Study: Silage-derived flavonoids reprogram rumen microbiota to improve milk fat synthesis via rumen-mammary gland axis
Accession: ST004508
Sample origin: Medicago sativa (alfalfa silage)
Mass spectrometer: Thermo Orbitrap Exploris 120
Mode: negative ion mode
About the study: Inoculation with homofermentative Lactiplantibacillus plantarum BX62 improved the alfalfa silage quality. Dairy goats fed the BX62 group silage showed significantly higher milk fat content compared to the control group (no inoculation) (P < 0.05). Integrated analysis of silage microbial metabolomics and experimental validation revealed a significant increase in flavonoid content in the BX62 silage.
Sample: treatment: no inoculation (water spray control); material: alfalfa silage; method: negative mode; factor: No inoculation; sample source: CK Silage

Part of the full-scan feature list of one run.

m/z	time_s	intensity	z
474.284	238	7.3e6	1
237.149	238	6.7e6	1
350.245	238	5.9e6	1
253.049	238	5.7e6	1
357.263	238	3.9e6	1
394.244	238	1.6e6	-
781.435	238	1.6e6	1
314.269	238	1.4e6	-
553.409	238	1.4e6	1
447.095	238	3.5e6	1
322.201	238	2.6e6	-
257.175	238	2.5e6	-
449.326	238	1.3e6	-
404.300	238	1.3e6	-
459.204	238	1.2e6	-
273.170	238	1.2e6	-
362.196	238	1.1e6	-
411.131	238	9.8e5	-
503.336	239	7.8e6	1
267.195	239	9.5e5	-
239.059	239	6.2e6	-
291.195	239	5.4e6	1
223.027	239	5.1e6	-
262.144	239	3.6e6	1
581.262	239	1.5e6	1
399.273	239	9.8e5	-
333.167	239	9.6e5	-
227.070	240	4.7e6	1
955.491	240	4.7e6	-
695.434	240	4.2e6	1
330.175	240	1.2e6	-
227.164	240	6.4e6	1
287.164	240	3.6e6	1
549.378	240	3.4e6	1
751.388	240	3.0e6	1
313.164	240	2.9e6	1
347.198	240	2.8e6	1
678.396	240	2.2e6	2
421.258	240	1.9e6	1
281.175	240	1.7e6	-
73.937	240	1.4e6	-
421.116	240	1.4e6	-
569.404	240	1.4e6	1
303.086	240	1.3e6	-
405.203	240	1.3e6	-
459.185	240	1.3e6	-
545.361	240	1.2e6	-
809.932	240	1.2e6	-
385.222	240	1.2e6	-
853.459	240	1.1e6	2
432.222	240	9.7e5	-
915.615	240	9.7e5	-
371.243	240	7.5e6	1
491.219	240	6.1e6	2
634.388	240	4.4e6	2
550.250	240	4.3e6	2
498.245	240	1.8e6	2
461.111	240	1.6e6	-
483.221	240	1.1e6	-
809.393	240	9.5e5	-
387.237	241	2.9e6	1
913.601	241	1.3e6	1
499.306	241	1.0e6	-
73.709	241	9.9e5	-
611.269	241	9.4e5	-
343.167	241	6.6e6	1
367.105	241	4.9e6	1
423.274	241	3.2e6	1
370.186	241	2.4e6	1
259.190	241	1.6e6	-
475.225	241	1.1e6	2
338.172	241	1.1e6	2
295.024	241	5.0e6	1
299.185	241	2.6e6	-
313.071	241	1.8e6	-
299.149	241	1.5e6	-
315.159	242	6.1e6	1
392.255	242	1.9e6	-
437.253	242	1.2e6	-
239.164	242	6.8e6	1
326.232	242	4.5e6	1
269.138	242	1.4e6	-
557.237	242	1.3e6	2
501.232	242	1.0e6	-
187.133	243	2.5e6	-
297.206	243	6.4e6	1
141.016	243	2.7e6	-
442.317	243	2.7e6	1
413.253	243	1.3e6	-
400.305	243	1.2e6	-
783.451	243	1.1e6	1
809.431	243	5.5e6	1
273.076	243	4.4e6	1
332.251	243	3.9e6	1
427.232	243	3.1e6	2
527.230	243	1.6e6	2
349.213	243	1.5e6	-
266.021	243	1.3e6	-
285.169	243	1.0e6	-
669.419	243	9.5e5	-
939.455	244	3.0e6	1
257.081	244	2.0e6	-
517.315	244	1.5e6	-
242.139	244	1.0e6	-
211.133	244	4.7e6	1
185.117	244	2.3e6	-
243.159	244	1.2e6	-
779.939	245	1.2e6	-
269.081	245	7.6e6	1
355.247	245	7.3e6	1
374.196	245	4.2e6	1
143.107	245	3.1e6	-
581.286	245	1.6e6	1
709.414	245	1.2e6	-
954.462	245	1.0e6	2
709.450	245	6.3e6	1
342.227	245	4.2e6	1
360.216	245	3.8e6	1
75.494	245	2.2e6	-
533.383	245	2.1e6	-
418.191	245	2.1e6	2
333.133	245	1.4e6	-
1104.656	245	1.0e6	2
794.443	246	5.8e6	2
661.357	246	4.5e6	-
381.159	246	3.0e6	1
929.633	246	3.0e6	1
542.272	246	2.7e6	2
706.409	246	2.6e6	2
121.029	246	2.6e6	-
408.178	246	2.1e6	-
639.336	246	1.4e6	1
343.247	246	1.4e6	-
476.300	246	1.3e6	-
412.268	246	1.2e6	-
809.933	246	1.2e6	-
455.263	246	1.2e6	-
276.123	246	1.0e6	-
403.269	246	3.5e6	1
969.968	246	2.9e6	2
357.263	246	2.2e6	1
695.399	246	1.8e6	1
376.305	246	1.5e6	-
311.212	247	3.2e6	-
392.255	247	2.6e6	1
881.433	247	1.6e6	2
273.170	247	1.5e6	-
1013.490	247	1.3e6	1
419.275	247	1.2e6	-
793.398	247	6.7e6	1
468.325	247	5.1e6	1
728.404	247	2.8e6	2
72.603	247	2.4e6	-
485.734	247	2.0e6	-
155.107	247	1.1e6	-
797.554	247	1.1e6	1
797.466	247	1.0e6	1
349.149	247	9.7e5	-
195.138	247	7.4e6	1
381.227	247	3.4e6	1
386.253	247	2.8e6	1
662.359	247	2.6e6	2
721.416	247	1.8e6	2
571.339	247	1.6e6	-
483.240	247	1.3e6	2
639.838	247	1.1e6	2
432.206	247	1.0e6	-
523.318	247	9.6e5	-
474.284	248	8.1e6	1
249.149	248	5.7e6	1
505.235	248	3.3e6	2
467.227	248	1.2e6	-
808.405	248	1.1e6	2
627.242	248	1.1e6	-
549.378	248	7.2e6	1
353.195	248	5.0e6	1
896.437	248	2.7e6	2
655.878	248	1.5e6	-
303.159	248	1.1e6	-
501.069	248	1.0e6	-
435.236	248	9.4e5	-
531.367	248	6.4e6	1
391.224	248	6.2e6	-
377.208	248	4.5e6	1
372.229	248	2.8e6	1
376.211	248	2.7e6	-
425.289	248	2.5e6	-
241.180	248	2.4e6	-
499.252	248	2.3e6	2
589.329	248	2.0e6	2
341.151	248	1.7e6	-
1043.502	249	7.9e6	1
553.409	249	7.2e6	1
591.388	249	5.1e6	1
72.604	249	4.7e6	-
489.357	249	3.8e6	1
72.715	249	1.8e6	-
725.445	249	1.8e6	1
335.221	249	1.7e6	-
299.185	249	1.6e6	-
396.274	249	1.5e6	-
473.216	249	1.4e6	-
351.229	249	1.0e6	-
445.279	249	9.5e5	-
267.159	249	5.0e6	1
529.365	249	4.7e6	1
295.190	249	4.4e6	1
556.383	249	2.2e6	1
439.268	249	2.1e6	-
453.178	249	1.9e6	-
513.231	249	1.7e6	2
167.107	249	1.2e6	-
658.900	249	1.1e6	-
823.910	250	4.1e6	1
135.008	250	1.7e6	-
271.190	250	1.6e6	-
243.065	250	9.9e5	-
427.126	250	9.6e5	-
221.154	250	2.2e6	-
253.143	250	2.0e6	-
1027.468	250	1.6e6	1
1011.477	250	1.0e6	1
889.447	250	9.9e5	2
520.240	250	7.0e6	2
603.388	250	2.5e6	1
236.104	250	2.5e6	-
691.403	250	2.2e6	1
283.041	250	1.9e6	-
1059.488	250	1.7e6	-
329.151	250	1.5e6	-
803.601	250	1.4e6	1
779.401	250	1.4e6	2
421.219	250	1.2e6	-
932.449	250	1.0e6	2
609.362	250	1.0e6	-
735.393	251	6.2e6	1
498.245	251	3.9e6	2
391.208	251	3.0e6	1
529.241	251	2.3e6	2
209.154	251	2.3e6	-
641.402	251	2.2e6	1
233.154	251	1.9e6	-
355.211	251	1.5e6	-
273.206	251	1.4e6	-
463.089	251	1.2e6	-
360.034	251	1.1e6	-
197.117	251	2.0e6	-
605.403	251	2.0e6	-
223.169	251	1.7e6	-
367.164	251	1.1e6	-
357.121	251	1.1e6	-
959.606	251	1.1e6	-
420.274	251	1.1e6	-
413.718	251	4.4e6	-
457.188	251	4.0e6	1
339.180	251	3.6e6	-
643.416	251	2.7e6	1
693.346	251	2.1e6	1
323.221	251	1.7e6	-
865.419	251	1.4e6	1
599.296	251	1.4e6	1
645.432	252	1.5e6	-
323.687	252	1.3e6	-
961.621	252	1.0e6	1
623.450	252	8.2e6	1
351.216	252	2.1e6	1
440.222	252	1.0e6	-
374.216	253	6.2e6	1
449.253	253	5.3e6	1
650.397	253	4.3e6	-
476.250	253	1.3e6	2
369.180	253	1.1e6	-
378.263	253	1.0e6	-
423.236	253	9.6e5	-
455.157	253	5.6e6	1
289.180	253	4.0e6	-
383.242	253	2.6e6	-
357.263	253	2.6e6	1
635.414	253	2.0e6	1
361.177	253	2.0e6	-
895.431	253	1.6e6	-
235.096	253	1.4e6	-
971.480	253	1.3e6	1
403.269	253	1.3e6	-
299.222	253	1.2e6	-
635.298	253	1.0e6	-
257.175	253	1.0e6	-
431.242	253	1.0e6	-
411.237	253	2.4e6	1
165.128	253	1.4e6	-
533.383	254	6.2e6	1
491.256	254	4.3e6	2
197.096	254	4.1e6	1
72.380	254	2.2e6	-
1027.513	254	1.6e6	1
269.175	254	1.6e6	-
513.251	254	1.5e6	2
383.278	254	9.4e5	-
527.349	254	2.6e6	1
554.367	254	2.1e6	1
551.394	254	2.1e6	1
408.274	254	1.9e6	1
393.240	254	1.6e6	1
617.403	254	1.6e6	-
265.180	254	1.5e6	-
211.169	254	1.3e6	-
341.268	254	9.9e5	-
1028.011	254	9.4e5	2
343.166	255	5.6e6	1
209.117	255	5.2e6	1
425.147	255	1.6e6	-
633.398	255	9.7e5	-
797.467	255	9.4e5	1
469.079	255	7.3e6	1
953.470	255	4.6e6	1
425.216	255	3.5e6	2
410.290	255	2.1e6	1
370.185	255	1.9e6	-
403.224	255	1.1e6	-
187.133	255	9.4e5	-
647.378	255	7.9e6	1
372.201	255	3.3e6	1
72.380	255	2.7e6	-
101.278	255	1.7e6	-
983.519	255	1.5e6	-
969.507	255	1.5e6	2
427.268	255	1.4e6	-
72.491	255	1.0e6	-
397.258	256	4.8e6	1
424.208	256	4.7e6	2
559.362	256	4.0e6	1
893.414	256	3.4e6	1
515.372	256	2.1e6	1
909.482	256	1.9e6	1
407.254	256	1.8e6	-
714.404	256	1.3e6	1
975.465	256	9.6e5	-
485.325	256	3.6e6	1
807.414	256	3.4e6	-
506.261	256	3.0e6	2
984.510	256	2.7e6	2
104.724	256	1.8e6	-
956.490	256	1.5e6	-
423.070	256	9.4e5	-
947.473	257	8.0e6	1
786.427	257	4.3e6	2
407.172	257	3.2e6	-
927.491	257	2.7e6	1
375.165	257	2.3e6	1
278.915	257	1.7e6	-
587.309	257	1.2e6	1
418.243	257	9.5e5	-
101.279	257	3.0e6	-
675.336	257	1.9e6	1
974.493	257	1.6e6	-
101.390	257	1.3e6	-
399.201	257	1.2e6	-
559.277	257	2.5e6	1
337.164	257	2.4e6	2
808.419	257	2.2e6	-
297.133	257	1.7e6	-
351.229	258	3.0e6	1
978.018	258	2.8e6	1
1001.529	258	4.9e6	-
293.175	258	4.1e6	1
331.177	258	2.1e6	-
435.034	259	1.5e6	-
529.229	259	1.4e6	1
421.257	259	1.2e6	-
1004.502	259	5.9e6	1
942.462	259	2.9e6	-
1013.485	259	1.5e6	1
301.201	259	1.4e6	-
108.611	259	1.3e6	-
365.231	259	1.0e6	-
104.725	259	6.7e6	-
282.076	259	4.9e6	1
1041.487	259	4.5e6	1
267.159	259	3.2e6	1
236.095	259	2.7e6	-
431.242	259	2.3e6	1
353.232	259	1.9e6	-
104.836	259	1.8e6	-
591.253	259	1.6e6	2
349.128	259	1.6e6	-
811.446	259	1.5e6	1
491.264	259	1.5e6	1
999.512	259	1.0e6	1
586.297	259	9.8e5	-
1002.533	260	2.7e6	1
263.058	260	1.7e6	-
583.277	260	1.4e6	1
255.195	260	1.1e6	-
351.064	260	9.9e5	-
1031.543	260	4.8e6	1
541.194	260	1.2e6	-
363.192	260	1.1e6	-
627.481	260	9.6e5	1
942.009	260	9.5e5	-
599.178	260	9.9e5	-
